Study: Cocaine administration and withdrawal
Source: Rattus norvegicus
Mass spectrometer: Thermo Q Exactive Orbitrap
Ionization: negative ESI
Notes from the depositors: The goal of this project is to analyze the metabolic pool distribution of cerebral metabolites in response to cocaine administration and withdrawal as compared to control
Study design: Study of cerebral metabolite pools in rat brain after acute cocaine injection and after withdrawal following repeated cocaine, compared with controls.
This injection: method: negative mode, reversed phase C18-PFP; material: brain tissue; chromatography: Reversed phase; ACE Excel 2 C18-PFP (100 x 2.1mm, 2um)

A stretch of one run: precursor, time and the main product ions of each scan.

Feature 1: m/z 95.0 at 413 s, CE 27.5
peak_mz	Abund
94.0	9
95.0	100

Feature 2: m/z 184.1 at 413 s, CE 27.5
peak_mz	Abund
57.0	12
73.0	8
83.1	6
89.0	83
92.9	8
101.0	25
109.0	12
112.9	17
121.0	13
125.0	6
135.1	5
139.3	100
140.6	36
141.4	4
153.0	24
155.1	12
157.1	5
164.9	96
166.0	43
167.2	20
184.0	16

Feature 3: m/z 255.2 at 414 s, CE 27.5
peak_mz	Abund
211.1	10
212.1	4
232.5	9
233.9	9
236.0	12
236.8	100
238.0	10
245.7	11
247.0	5
255.0	26

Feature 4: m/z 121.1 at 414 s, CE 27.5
peak_mz	Abund
77.0	4
120.9	100

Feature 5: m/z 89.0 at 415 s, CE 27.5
peak_mz	Abund
88.0	4
88.9	100

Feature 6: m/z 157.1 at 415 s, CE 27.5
peak_mz	Abund
95.2	1
98.9	1
101.0	1
111.1	1
112.3	1
113.0	8
129.0	1
138.9	5
157.0	100

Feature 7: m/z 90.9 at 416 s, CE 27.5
peak_mz	Abund
59.0	6
70.9	9
89.0	5
91.0	100

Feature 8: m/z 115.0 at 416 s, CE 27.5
peak_mz	Abund
71.0	1
96.9	3
114.9	100

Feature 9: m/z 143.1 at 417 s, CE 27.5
peak_mz	Abund
98.0	1
99.1	4
112.9	1
114.0	1
115.0	2
124.8	4
143.0	100

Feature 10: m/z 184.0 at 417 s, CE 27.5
peak_mz	Abund
57.2	16
89.0	30
92.0	4
93.1	5
97.1	7
101.0	7
109.1	4
121.0	12
122.9	9
125.2	7
133.0	6
139.1	100
139.8	18
141.1	5
155.0	21
165.0	73
166.0	11
166.9	8
170.1	5
184.0	6

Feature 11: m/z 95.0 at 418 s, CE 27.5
peak_mz	Abund
93.9	9
95.0	100

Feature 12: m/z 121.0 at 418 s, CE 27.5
peak_mz	Abund
77.0	4
101.0	1
120.9	100

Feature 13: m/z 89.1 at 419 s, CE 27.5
peak_mz	Abund
88.0	10
88.9	100

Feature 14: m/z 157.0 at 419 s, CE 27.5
peak_mz	Abund
99.0	1
111.1	1
112.4	3
113.1	7
129.0	2
138.1	1
139.0	6
157.1	100

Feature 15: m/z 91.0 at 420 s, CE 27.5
peak_mz	Abund
58.9	6
71.0	10
75.0	1
89.1	3
90.8	100

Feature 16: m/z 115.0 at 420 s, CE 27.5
peak_mz	Abund
71.0	2
96.0	1
96.9	1
115.0	100

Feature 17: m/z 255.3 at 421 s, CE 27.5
peak_mz	Abund
195.2	9
210.9	30
236.7	100
237.8	20
245.4	5
246.1	6
255.0	27

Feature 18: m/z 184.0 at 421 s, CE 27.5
peak_mz	Abund
57.0	13
68.9	6
70.9	7
89.0	78
93.1	4
100.8	10
109.0	14
121.2	4
122.2	5
124.8	28
128.0	4
139.1	100
140.1	24
141.1	12
142.1	5
152.7	10
154.9	18
156.2	6
165.0	94
166.1	6
167.1	20

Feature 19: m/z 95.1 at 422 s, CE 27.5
peak_mz	Abund
77.0	1
94.8	100

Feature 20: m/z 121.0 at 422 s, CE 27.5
peak_mz	Abund
76.9	4
120.9	100

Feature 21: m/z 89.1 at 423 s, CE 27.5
peak_mz	Abund
71.1	1
89.0	100

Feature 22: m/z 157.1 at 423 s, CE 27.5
peak_mz	Abund
71.0	2
79.0	2
99.1	1
100.9	1
111.0	2
111.9	2
113.0	4
125.1	1
129.1	1
138.9	6
141.2	1
157.1	100

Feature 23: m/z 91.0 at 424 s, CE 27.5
peak_mz	Abund
59.0	4
71.0	7
89.0	5
90.9	100

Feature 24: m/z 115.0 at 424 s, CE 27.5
peak_mz	Abund
97.0	2
115.0	100

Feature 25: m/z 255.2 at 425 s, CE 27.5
peak_mz	Abund
193.2	6
211.1	11
235.9	29
236.9	100
237.9	31
242.0	5
242.9	13
245.1	19
246.4	20
247.0	11

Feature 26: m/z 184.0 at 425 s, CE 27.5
peak_mz	Abund
56.8	22
89.1	80
91.8	6
93.0	10
95.1	7
96.2	10
96.9	4
99.2	8
101.0	14
108.9	17
111.2	7
112.0	5
120.9	9
125.0	12
139.1	91
140.1	18
141.1	18
151.2	7
155.1	10
157.0	8
165.0	100
166.0	24

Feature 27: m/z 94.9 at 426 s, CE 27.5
peak_mz	Abund
94.9	100

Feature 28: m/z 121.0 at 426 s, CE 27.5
peak_mz	Abund
77.1	5
120.9	100

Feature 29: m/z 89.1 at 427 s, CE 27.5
peak_mz	Abund
87.9	5
88.9	100

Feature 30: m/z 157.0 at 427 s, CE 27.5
peak_mz	Abund
94.6	2
96.9	2
100.8	1
111.1	1
113.0	10
114.0	2
127.0	2
128.1	1
128.8	1
130.2	1
138.0	2
139.1	9
141.0	1
155.1	1
157.1	100
